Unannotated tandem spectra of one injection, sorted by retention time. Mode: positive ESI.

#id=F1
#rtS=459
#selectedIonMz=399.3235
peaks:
87.0172 48
97.0531 50
102.0552 46
121.1054 56
123.0859 47
149.0521 47
182.1205 50
222.0574 47
289.1653 72
341.1816 100
$$$$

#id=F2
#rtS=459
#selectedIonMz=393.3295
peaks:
149.0211 20
149.1080 17
150.0866 40
225.0869 18
228.9223 20
262.1775 34
263.1781 27
267.1658 32
276.1938 100
391.2939 22
$$$$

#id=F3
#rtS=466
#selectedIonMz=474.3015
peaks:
119.0510 33
121.0637 41
167.0657 36
193.1231 40
202.1213 100
220.1294 54
238.1452 80
302.1355 64
362.1567 95
414.2573 34
$$$$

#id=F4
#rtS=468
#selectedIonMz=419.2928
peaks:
145.1081 83
151.0701 73
163.0796 74
172.0681 85
207.1131 100
232.0826 100
242.1196 82
294.2713 83
361.2671 89
417.3014 79
$$$$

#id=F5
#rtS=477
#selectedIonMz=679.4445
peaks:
255.1237 13
279.1524 13
305.2488 11
340.1472 12
349.2111 29
350.2154 22
367.1874 13
373.2125 100
374.2202 13
421.2514 16
$$$$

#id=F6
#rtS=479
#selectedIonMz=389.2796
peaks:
109.0269 10
199.1329 10
205.1296 11
216.0661 10
309.0941 10
343.1924 100
344.1974 30
359.3483 14
361.2099 16
387.2338 15
$$$$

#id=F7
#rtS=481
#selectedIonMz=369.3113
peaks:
109.0994 75
133.0945 82
150.9975 82
172.0445 94
231.2227 80
265.1059 85
268.2652 88
323.1629 80
350.1894 77
367.1887 100
$$$$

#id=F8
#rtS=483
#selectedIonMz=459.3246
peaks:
125.0211 10
188.1193 10
201.0949 10
277.1557 10
343.1983 13
344.1916 11
349.2038 26
403.3211 10
443.3436 15
457.3473 100
$$$$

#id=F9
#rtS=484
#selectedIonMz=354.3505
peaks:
95.0499 43
95.0861 100
98.0637 36
100.0784 48
109.1020 68
127.0673 37
145.0458 36
149.1312 38
151.1096 43
209.1044 47
$$$$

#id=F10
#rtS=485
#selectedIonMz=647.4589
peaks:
211.1488 3
327.2164 22
335.2172 19
336.2187 6
343.1932 100
344.1991 28
345.2011 6
361.2053 19
362.2065 7
645.3878 4
$$$$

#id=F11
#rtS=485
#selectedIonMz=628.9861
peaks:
215.1402 21
305.2456 20
327.2166 43
328.2233 24
331.2076 18
343.1924 100
344.1937 32
361.2078 19
535.3189 23
627.4544 22
$$$$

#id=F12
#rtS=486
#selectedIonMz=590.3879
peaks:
223.0932 62
225.1050 44
277.1405 44
279.1570 52
280.1538 100
335.2221 65
358.2131 46
530.3377 73
533.2997 54
588.3616 71
$$$$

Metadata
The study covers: Acropora, Porites
Instrument: maXis
Method: maXis qTOF positive mode
Setting: Starbuck island
Extract: 70% methanol
Material: coral or algae tissue disc
Transect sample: B
Project: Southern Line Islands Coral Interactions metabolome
